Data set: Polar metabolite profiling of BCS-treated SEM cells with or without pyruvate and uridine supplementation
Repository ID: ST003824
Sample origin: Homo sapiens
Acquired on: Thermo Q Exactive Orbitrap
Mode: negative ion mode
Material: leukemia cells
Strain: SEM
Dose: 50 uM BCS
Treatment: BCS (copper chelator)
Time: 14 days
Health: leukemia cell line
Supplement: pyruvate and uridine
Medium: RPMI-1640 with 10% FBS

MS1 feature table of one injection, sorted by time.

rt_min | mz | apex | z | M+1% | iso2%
16.55 | 121.029 | 6.2e5 | - | - | -
16.63 | 328.925 | 1.5e5 | 1 | 19 | -
16.66 | 314.886 | 7.0e4 | - | - | -
16.68 | 121.029 | 6.2e5 | - | - | -
16.71 | 80.965 | 3.4e5 | - | - | -
16.71 | 110.025 | 2.9e5 | - | - | -
16.81 | 121.029 | 6.5e5 | - | - | -
16.84 | 80.965 | 3.6e5 | - | - | -
16.89 | 156.943 | 8.0e4 | - | - | -
16.92 | 110.025 | 3.0e5 | 1 | 6 | -
16.94 | 99.009 | 3.6e5 | - | - | -
16.94 | 112.988 | 2.0e5 | - | - | -
17.02 | 250.948 | 1.1e5 | - | - | -
17.07 | 180.958 | 6.7e4 | - | - | -
17.18 | 121.029 | 6.2e5 | - | - | -
17.20 | 115.076 | 7.0e5 | - | - | -
17.20 | 93.019 | 6.0e4 | - | - | -
17.28 | 172.970 | 8.4e4 | - | - | -
17.33 | 93.019 | 6.8e4 | - | - | -
17.36 | 121.029 | 6.8e5 | - | - | -
17.36 | 112.988 | 1.6e5 | - | - | -
17.41 | 254.919 | 6.9e4 | - | - | -
17.49 | 335.017 | 1.1e5 | - | - | -
17.49 | 154.960 | 7.1e4 | - | - | -
17.51 | 394.965 | 1.2e6 | 1 | 15 | 8
17.52 | 112.988 | 1.4e5 | - | - | -
17.52 | 204.913 | 7.2e4 | - | - | -
17.54 | 244.906 | 7.3e4 | - | - | -
17.57 | 310.877 | 6.4e4 | - | - | -
17.59 | 129.019 | 4.4e5 | - | - | -
17.59 | 94.993 | 2.0e5 | - | - | -
17.62 | 121.029 | 6.9e5 | - | - | -
17.65 | 115.076 | 7.5e5 | - | - | -
17.67 | 89.024 | 7.6e5 | - | - | -
17.67 | 80.012 | 3.3e5 | - | - | -
17.67 | 110.025 | 3.2e5 | - | - | -
17.69 | 438.929 | 1.1e5 | - | - | -
17.70 | 93.001 | 9.8e4 | - | - | -
17.70 | 260.952 | 8.5e4 | - | - | -
17.70 | 86.025 | 7.7e4 | - | - | -
17.72 | 416.945 | 6.3e4 | - | - | -
17.72 | 112.988 | 1.7e5 | - | - | -
17.72 | 129.030 | 1.2e5 | - | - | -
17.72 | 944.028 | 7.0e4 | - | - | -
17.75 | 162.952 | 2.1e5 | - | - | -
17.75 | 135.045 | 7.2e4 | - | - | -
17.75 | 234.158 | 6.1e4 | - | - | -
17.77 | 150.962 | 2.4e5 | - | - | -
17.77 | 123.003 | 9.2e4 | - | - | -
17.77 | 222.915 | 6.4e4 | - | - | -
17.77 | 399.884 | 6.3e4 | - | - | -
17.77 | 246.930 | 5.8e4 | - | - | -
17.80 | 354.860 | 2.0e5 | - | - | -
17.80 | 122.972 | 1.8e5 | - | - | -
17.80 | 242.947 | 1.6e5 | - | - | -
17.80 | 162.969 | 1.5e5 | - | - | -
17.80 | 163.994 | 1.2e5 | - | - | -
17.80 | 96.977 | 1.0e5 | - | - | -
17.80 | 200.957 | 8.9e4 | - | - | -
17.80 | 412.886 | 7.1e4 | - | - | -
17.80 | 338.931 | 7.1e4 | - | - | -
17.82 | 180.926 | 6.8e5 | - | - | -
17.82 | 103.413 | 1.6e5 | - | - | -
17.82 | 372.894 | 1.3e5 | - | - | -
17.82 | 102.990 | 1.2e5 | - | - | -
17.82 | 229.026 | 1.2e5 | - | - | -
17.82 | 667.284 | 1.0e5 | - | - | -
17.82 | 72.534 | 8.0e4 | - | - | -
17.82 | 315.901 | 7.8e4 | - | - | -
17.84 | 286.890 | 6.7e5 | - | - | -
17.84 | 352.862 | 5.7e5 | - | - | -
17.84 | 162.953 | 4.4e5 | - | - | -
17.84 | 548.828 | 4.0e5 | - | - | -
17.84 | 167.961 | 3.8e5 | - | - | -
17.84 | 99.009 | 3.3e5 | - | - | -
17.84 | 140.934 | 2.1e5 | - | - | -
17.84 | 694.760 | 1.4e5 | - | - | -
17.84 | 752.759 | 1.3e5 | - | - | -
17.84 | 363.886 | 1.2e5 | - | - | -
17.84 | 294.769 | 1.2e5 | - | - | -
17.84 | 71.013 | 1.1e5 | - | - | -
17.84 | 82.086 | 7.9e4 | - | - | -
17.84 | 417.861 | 7.2e4 | - | - | -
17.86 | 288.887 | 2.0e5 | - | - | -
17.87 | 246.898 | 6.8e5 | - | - | -
17.87 | 739.762 | 5.2e5 | - | - | -
17.87 | 129.019 | 3.4e5 | - | - | -
17.87 | 932.699 | 2.9e5 | - | - | -
17.87 | 931.194 | 2.5e5 | - | - | -
17.87 | 984.179 | 1.9e5 | - | - | -
17.87 | 498.819 | 1.7e5 | - | - | -
17.87 | 70.312 | 1.5e5 | - | - | -
17.87 | 226.018 | 1.5e5 | - | - | -
17.87 | 76.200 | 1.2e5 | - | - | -
17.87 | 335.060 | 1.0e5 | - | - | -
17.87 | 680.791 | 7.6e4 | - | - | -
17.87 | 349.389 | 7.3e4 | - | - | -
17.89 | 564.792 | 7.4e4 | - | - | -
17.89 | 296.920 | 1.2e6 | - | - | -
17.89 | 864.723 | 9.7e5 | 1 | 21 | -
